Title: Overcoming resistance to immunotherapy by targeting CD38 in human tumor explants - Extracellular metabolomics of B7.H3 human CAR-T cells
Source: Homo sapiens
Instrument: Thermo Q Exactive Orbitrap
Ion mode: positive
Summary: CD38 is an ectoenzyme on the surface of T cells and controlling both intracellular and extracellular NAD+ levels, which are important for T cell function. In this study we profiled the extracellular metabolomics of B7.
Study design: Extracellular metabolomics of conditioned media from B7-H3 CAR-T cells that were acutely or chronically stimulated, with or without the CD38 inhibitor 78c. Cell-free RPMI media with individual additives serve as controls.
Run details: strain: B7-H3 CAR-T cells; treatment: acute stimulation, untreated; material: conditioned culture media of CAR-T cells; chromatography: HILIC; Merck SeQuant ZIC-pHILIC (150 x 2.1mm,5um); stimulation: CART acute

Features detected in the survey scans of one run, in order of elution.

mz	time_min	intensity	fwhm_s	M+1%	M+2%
762.766	17.60	6.0e5	21	-	-
292.876	17.60	4.9e5	18	-	-
209.973	17.60	4.3e5	32	-	-
817.721	17.60	4.1e5	15	-	-
929.760	17.60	3.6e5	9	-	-
236.922	17.62	3.3e6	32	-	-
553.815	17.62	2.4e6	22	-	-
382.879	17.62	2.0e6	29	-	-
917.768	17.62	1.8e6	8	-	-
234.930	17.62	1.6e6	30	-	-
634.820	17.62	1.4e6	24	-	-
687.802	17.62	1.4e6	14	-	-
659.778	17.62	1.3e6	14	-	-
950.740	17.62	1.2e6	23	-	-
128.937	17.62	9.0e5	7	-	-
404.887	17.62	8.8e5	29	-	-
234.902	17.62	7.1e5	26	-	-
845.276	17.62	6.5e5	24	86	-
442.875	17.62	6.2e5	5	-	-
765.741	17.62	5.7e5	22	-	-
854.294	17.62	5.7e5	18	-	-
317.916	17.62	5.7e5	33	-	-
235.014	17.62	4.5e5	31	-	-
423.880	17.62	4.3e5	13	-	-
677.312	17.62	4.2e5	13	-	-
806.762	17.62	3.4e5	15	-	-
559.855	17.62	3.2e5	9	-	-
128.947	17.64	2.3e6	11	-	-
833.786	17.64	2.2e6	19	-	-
464.859	17.64	1.8e6	27	-	-
581.839	17.64	1.8e6	15	18	-
866.758	17.64	1.4e6	21	-	-
855.766	17.64	1.2e6	10	-	-
729.793	17.64	1.1e6	25	-	-
169.980	17.64	9.2e5	34	-	-
699.797	17.64	9.1e5	22	-	-
594.805	17.64	8.8e5	17	-	-
739.815	17.64	8.8e5	18	50	-
292.921	17.64	8.3e5	26	-	-
740.784	17.64	7.8e5	19	-	-
926.787	17.64	7.6e5	10	-	-
976.667	17.64	4.9e5	16	-	-
186.957	17.64	4.0e5	31	-	-
75.200	17.64	3.9e5	25	-	-
70.753	17.64	3.5e5	23	-	-
583.276	17.64	3.2e5	20	-	-
791.794	17.66	2.1e6	19	-	-
623.829	17.66	1.5e6	16	-	-
358.918	17.66	1.2e6	32	-	-
519.839	17.66	1.1e6	18	-	-
128.945	17.66	1.1e6	13	-	-
948.766	17.66	1.0e6	18	-	-
106.972	17.66	9.9e5	36	-	-
907.779	17.66	8.9e5	23	-	-
572.806	17.66	8.4e5	16	-	-
550.870	17.66	6.5e5	21	-	-
678.815	17.66	5.8e5	19	-	-
594.833	17.66	5.7e5	22	-	-
302.905	17.66	5.1e5	31	-	-
446.814	17.66	4.7e5	10	-	-
435.855	17.66	4.6e5	25	-	-
79.647	17.66	3.5e5	19	-	-
70.315	17.66	3.2e5	23	-	-
844.776	17.68	3.5e6	25	16	-
780.803	17.68	3.0e6	18	-	-
541.820	17.68	1.2e6	22	-	-
674.838	17.68	1.0e6	11	-	-
128.970	17.68	8.4e5	9	-	-
865.285	17.68	8.0e5	17	-	-
835.757	17.68	6.8e5	16	-	-
822.742	17.68	6.2e5	24	-	-
616.815	17.68	5.8e5	25	-	-
638.797	17.68	5.8e5	26	-	-
504.850	17.68	5.8e5	30	-	-
773.755	17.68	5.3e5	15	-	-
784.737	17.68	5.1e5	17	-	-
739.314	17.68	3.9e5	25	-	-
358.881	17.68	3.7e5	11	-	-
91.420	17.68	3.5e5	19	-	-
242.284	17.70	3.5e6	29	23	-
727.821	17.70	2.2e6	21	-	-
769.812	17.70	2.2e6	23	-	-
895.786	17.70	1.8e6	18	-	-
707.811	17.70	1.7e6	25	-	-
274.895	17.70	1.5e6	32	-	-
625.788	17.70	9.7e5	18	-	-
603.820	17.70	9.6e5	25	-	-
645.811	17.70	8.5e5	23	-	-
170.950	17.70	7.6e5	34	-	-
908.747	17.70	5.5e5	10	-	-
532.834	17.70	5.4e5	26	-	-
695.850	17.70	4.7e5	29	-	-
234.823	17.70	4.3e5	29	-	-
77.643	17.70	3.7e5	24	-	-
77.642	17.70	3.4e5	25	-	-
778.830	17.72	2.3e6	26	-	-
665.821	17.72	2.1e6	19	-	-
128.915	17.72	1.7e6	30	-	-
802.785	17.72	1.4e6	23	-	-
842.802	17.72	1.2e6	17	-	-
758.820	17.72	1.2e6	24	-	-
554.815	17.72	1.2e6	22	-	-
862.811	17.72	1.0e6	24	-	-
711.757	17.72	9.8e5	22	-	-
866.725	17.72	9.7e5	23	-	-
128.943	17.72	8.7e5	18	-	-
601.847	17.72	8.5e5	18	-	-
488.869	17.72	6.6e5	29	-	-
128.966	17.72	6.3e5	18	-	-
634.851	17.72	6.1e5	16	-	-
907.277	17.72	5.9e5	8	-	-
919.739	17.72	4.1e5	15	-	-
875.776	17.74	2.5e6	13	18	-
968.777	17.74	2.5e6	25	13	-
105.042	17.74	2.1e6	21	-	-
749.802	17.74	2.0e6	23	-	-
853.794	17.74	1.9e6	24	35	-
932.704	17.74	1.3e6	23	-	-
886.765	17.74	1.3e6	18	-	-
499.829	17.74	1.2e6	11	-	-
870.702	17.74	1.2e6	19	-	-
656.802	17.74	1.1e6	23	-	-
678.769	17.74	1.1e6	11	-	-
466.842	17.74	8.9e5	25	-	-
539.847	17.74	8.7e5	6	-	-
888.740	17.74	8.0e5	16	63	-
731.755	17.74	7.7e5	13	-	-
593.807	17.74	6.9e5	23	-	-
946.793	17.74	6.7e5	26	-	-
959.756	17.74	6.7e5	17	-	-
248.931	17.74	5.8e5	27	-	-
761.796	17.74	5.7e5	27	-	-
104.008	17.74	5.5e5	24	-	-
466.887	17.74	4.9e5	27	-	-
357.909	17.74	4.9e5	31	-	-
939.749	17.74	4.7e5	21	-	-
72.758	17.74	4.3e5	18	-	-
70.754	17.74	4.0e5	24	-	-
73.196	17.74	3.7e5	25	-	-
70.316	17.74	3.6e5	27	-	-
73.196	17.74	3.6e5	24	-	-
210.943	17.74	3.4e5	23	-	-
82.088	17.74	3.4e5	29	-	-
408.869	17.74	3.3e5	18	-	-
928.759	17.76	3.5e6	24	10	-
811.803	17.76	2.3e6	24	-	-
864.785	17.76	2.1e6	21	-	-
718.802	17.76	1.9e6	17	-	-
605.793	17.76	1.7e6	17	-	-
954.686	17.76	1.5e6	21	-	-
655.833	17.76	1.4e6	22	-	-
937.776	17.76	1.4e6	18	-	-
571.851	17.76	1.3e6	25	60	-
593.832	17.76	1.2e6	21	-	-
550.838	17.76	1.2e6	17	-	-
615.814	17.76	1.1e6	22	-	-
526.832	17.76	1.1e6	23	-	-
771.784	17.76	1.0e6	19	-	-
897.757	17.76	9.3e5	19	-	-
824.766	17.76	8.8e5	16	-	-
885.797	17.76	8.0e5	26	-	-
320.904	17.76	7.8e5	29	-	-
823.296	17.76	7.2e5	18	152	-
751.774	17.76	7.0e5	6	-	-
781.804	17.76	5.4e5	19	-	-
700.768	17.76	5.3e5	19	-	-
815.748	17.76	5.0e5	21	-	-
792.294	17.76	4.8e5	25	104	-
908.782	17.76	4.4e5	16	-	-
730.294	17.76	3.8e5	7	-	-
75.201	17.76	3.7e5	26	-	-
846.746	17.76	3.6e5	11	-	-
276.914	17.78	3.5e6	30	-	-
448.850	17.78	1.8e6	27	-	-
696.820	17.78	1.7e6	24	-	-
685.829	17.78	1.6e6	17	-	-
910.723	17.78	1.4e6	19	-	-
813.776	17.78	1.4e6	21	-	-
667.793	17.78	9.6e5	16	-	-
793.766	17.78	8.6e5	18	-	-
510.851	17.78	6.7e5	26	-	-
728.322	17.78	6.6e5	17	-	-
660.779	17.78	5.3e5	19	-	-
360.897	17.78	4.5e5	24	-	-
315.906	17.78	4.0e5	26	-	-
254.932	17.78	3.4e5	27	-	-
319.903	17.79	1.3e6	29	-	-
612.838	17.79	1.2e6	22	-	-
709.783	17.79	9.9e5	16	-	-
426.868	17.79	9.5e5	24	-	-
848.719	17.79	8.5e5	25	-	-
497.857	17.79	6.0e5	23	-	-
805.760	17.79	5.5e5	25	-	-
142.967	17.79	5.3e5	27	-	-
686.331	17.79	4.3e5	14	-	-
84.964	17.79	3.9e5	29	-	-
413.266	17.79	3.7e5	11	-	-
72.757	17.79	3.6e5	27	-	-
559.856	17.79	3.6e5	10	-	-
610.865	17.81	2.8e6	29	-	-
234.905	17.81	1.8e6	32	-	-
531.833	17.81	1.1e6	25	-	-
340.860	17.81	1.0e6	26	-	-
128.938	17.81	9.1e5	17	-	-
102.974	17.81	8.1e5	29	-	-
633.850	17.81	8.0e5	30	-	-
656.833	17.81	6.5e5	19	-	-
442.901	17.81	5.6e5	24	-	-
719.304	17.81	4.3e5	15	-	-
82.089	17.81	3.4e5	23	-	-
694.848	17.83	3.2e6	29	-	-
128.993	17.83	1.7e6	21	-	-
274.936	17.83	1.4e6	33	-	-
274.922	17.83	1.2e6	14	-	-
643.838	17.83	1.2e6	24	-	-
801.815	17.83	9.6e5	24	41	-
781.304	17.83	7.0e5	22	-	-
128.971	17.83	6.4e5	19	-	-
812.304	17.83	5.0e5	25	-	-
708.313	17.83	4.9e5	23	-	-
253.932	17.83	3.7e5	30	-	-
561.829	17.85	8.9e5	24	-	-
144.927	17.87	3.6e6	5	-	-
234.928	17.87	1.2e6	30	-	-
274.898	17.87	9.0e5	10	-	-
697.322	17.87	4.4e5	24	-	-
180.964	17.87	4.3e5	30	-	-
128.963	17.89	1.1e6	31	-	-
78.956	17.93	1.3e6	5	-	-
168.954	17.93	5.4e5	7	-	-
746.799	17.93	4.1e5	8	-	-
140.972	17.95	4.3e5	30	-	-
130.958	17.97	3.3e6	9	-	-
630.785	17.97	1.2e6	13	-	-
704.808	17.97	4.4e5	6	-	-
788.788	17.97	3.4e5	6	-	-
608.777	17.99	1.5e6	10	-	-
692.785	17.99	1.4e6	9	-	-
714.767	17.99	1.0e6	11	-	-
754.786	17.99	8.6e5	10	-	-
798.750	17.99	7.7e5	9	-	-
838.768	17.99	7.4e5	9	-	-
776.766	17.99	5.6e5	8	-	-
780.712	17.99	5.3e5	8	-	-
820.731	17.99	5.1e5	10	-	-
758.731	17.99	5.0e5	5	-	-
922.750	17.99	5.0e5	13	-	-
714.740	17.99	4.9e5	7	-	-
670.804	18.00	1.6e6	10	-	-
586.822	18.00	1.6e6	11	-	-
546.804	18.00	1.5e6	10	-	-
608.803	18.00	1.5e6	10	-	-
732.804	18.00	9.6e5	10	-	-
816.786	18.00	8.9e5	10	-	-
736.749	18.00	7.4e5	8	-	-
900.768	18.00	5.9e5	8	-	-
144.921	18.00	5.6e5	7	-	-
568.785	18.02	3.2e6	9	6	7
436.841	18.02	1.1e6	10	-	-
652.767	18.02	1.1e6	10	-	-
674.748	18.02	9.8e5	9	-	-
440.839	18.04	2.8e6	13	-	-
524.821	18.04	2.1e6	11	-	-
330.877	18.04	1.7e6	10	-	-
648.822	18.04	1.4e6	9	-	-
564.840	18.04	1.4e6	10	-	-
374.867	18.04	1.1e6	11	-	-
710.821	18.04	5.7e5	10	-	-
624.751	18.04	5.5e5	9	-	-
626.840	18.04	5.0e5	10	-	-
752.722	18.04	3.5e5	8	-	-
814.724	18.04	3.3e5	8	-	-
268.902	18.06	2.7e6	13	-	-
502.839	18.06	2.3e6	10	-	-
480.857	18.06	2.0e6	11	-	-
312.892	18.06	2.0e6	11	-	-
584.759	18.06	1.6e6	10	8	18
542.858	18.06	1.5e6	13	-	-
144.934	18.06	1.0e6	12	-	-
540.795	18.06	9.3e5	12	-	-
646.759	18.06	7.1e5	9	-	-
748.777	18.06	6.2e5	8	-	-
690.722	18.06	5.4e5	7	-	-
854.741	18.06	3.7e5	9	-	-
792.740	18.06	3.5e5	7	-	-
478.795	18.08	3.6e6	12	6	19
224.913	18.08	3.1e6	14	-	-
518.787	18.08	1.9e6	10	-	-
228.910	18.08	9.4e5	14	-	-
602.796	18.08	9.4e5	10	-	-
686.777	18.08	8.4e5	8	-	-
624.776	18.08	6.9e5	12	-	-
708.759	18.08	5.9e5	10	-	-
770.760	18.08	5.7e5	7	-	-
668.741	18.08	5.7e5	8	-	-
730.742	18.08	5.4e5	8	-	-
346.851	18.08	4.8e5	12	-	-
832.758	18.08	3.5e5	10	-	-
452.816	18.08	3.2e5	12	-	-
350.848	18.10	3.1e6	13	-	-
434.831	18.10	1.9e6	12	-	-
456.813	18.10	1.6e6	10	-	-
518.813	18.10	1.3e6	10	-	-
496.831	18.10	1.1e6	13	-	-
558.831	18.10	8.7e5	12	-	-
664.796	18.10	8.4e5	8	-	-
580.813	18.10	8.4e5	12	-	-
600.733	18.10	8.1e5	10	-	-
328.866	18.10	7.7e5	13	-	-
562.777	18.10	7.1e5	12	-	-
267.869	18.10	4.5e5	13	-	-
578.751	18.10	4.4e5	12	-	-
724.733	18.10	4.3e5	9	-	-
352.846	18.10	4.2e5	14	-	-
746.715	18.10	3.7e5	9	-	-
706.695	18.10	3.5e5	8	-	-
520.786	18.10	3.5e5	8	-	-
80.954	18.12	8.3e5	18	-	-
618.769	18.12	5.7e5	10	-	-
556.769	18.12	5.2e5	10	-	-
496.767	18.12	4.4e5	10	-	-
662.733	18.12	4.1e5	9	-	-
640.750	18.12	3.9e5	10	-	-
680.769	18.12	3.7e5	12	-	-
144.922	18.14	1.0e6	13	-	-
284.876	18.14	8.5e5	13	-	-
472.787	18.14	8.1e5	12	-	-
144.933	18.14	7.1e5	13	-	-
144.935	18.14	4.0e5	17	-	-
388.804	18.16	3.4e6	13	-	-
268.864	18.16	2.7e6	13	-	-
428.797	18.16	2.4e6	12	-	-
308.856	18.16	1.9e6	13	-	-
494.769	18.16	1.9e6	12	-	-
324.830	18.16	1.2e6	14	-	-
450.805	18.16	1.0e6	12	-	-
534.761	18.16	7.7e5	12	-	-
240.886	18.16	6.1e5	14	-	-
430.794	18.16	5.5e5	12	-	-
702.751	18.16	5.4e5	9	-	-
534.787	18.16	5.3e5	12	-	-
550.735	18.16	4.9e5	10	-	-
616.706	18.16	4.3e5	10	-	-
307.862	18.16	3.8e5	12	-	-
244.884	18.16	3.8e5	15	-	-
786.732	18.16	3.4e5	12	-	-
510.743	18.18	9.3e5	14	-	-
390.802	18.18	6.8e5	13	-	-
512.805	18.18	5.5e5	13	-	-
596.788	18.18	4.9e5	12	-	-
337.172	18.18	3.9e5	6	-	-
718.725	18.18	3.4e5	13	-	-
406.776	18.18	3.3e5	14	-	-
368.820	18.18	3.2e5	13	-	-
284.838	18.20	1.6e6	14	-	-
338.806	18.20	1.5e6	15	-	-
130.159	18.20	1.2e6	22	-	-
366.822	18.20	1.2e6	12	-	-
574.805	18.20	5.1e5	13	-	-
466.779	18.20	4.7e5	15	-	-
428.821	18.20	4.3e5	12	-	-
344.840	18.20	4.3e5	13	-	-
488.761	18.20	4.0e5	16	-	-
162.906	18.20	3.7e5	16	-	-
260.858	18.20	3.3e5	16	-	-
216.868	18.22	2.1e6	16	-	-
404.778	18.22	1.1e6	16	-	-
96.928	18.22	1.1e6	19	-	-
444.771	18.22	8.5e5	15	-	-
218.866	18.22	5.9e5	15	-	-
300.812	18.22	5.3e5	14	-	-
340.804	18.22	4.6e5	15	-	-
446.769	18.22	3.3e5	12	-	-
420.752	18.22	3.2e5	16	-	-
298.813	18.23	1.9e6	15	-	-
161.905	18.23	7.2e5	16	-	-
382.796	18.23	6.0e5	15	-	-
526.717	18.23	3.4e5	17	-	-
250.051	18.37	2.3e6	31	8	9
128.071	18.47	2.8e6	119	7	-
130.159	18.47	2.6e6	107	8	-
202.217	18.47	1.2e6	109	12	-
125.071	18.47	4.9e5	116	-	-
158.154	18.47	4.9e5	113	-	-
202.180	18.47	4.8e5	113	-	-
210.089	18.47	4.7e5	27	-	-
200.201	18.47	4.1e5	31	-	-
194.118	18.47	3.2e5	40	24	-
360.170	18.51	9.3e5	25	-	-
147.076	18.51	4.0e5	10	-	-
130.050	18.57	5.8e5	8	-	-
544.247	18.59	3.7e5	73	-	-
318.645	18.59	3.4e5	45	-	-
396.849	18.73	4.9e5	29	-	-
88.076	18.75	1.1e6	43	5	-
74.097	18.75	6.4e5	108	-	-
168.946	18.89	1.2e6	40	-	-
147.077	18.89	1.1e6	5	-	-
380.875	18.89	4.6e5	28	-	-
446.847	18.89	3.2e5	14	-	-
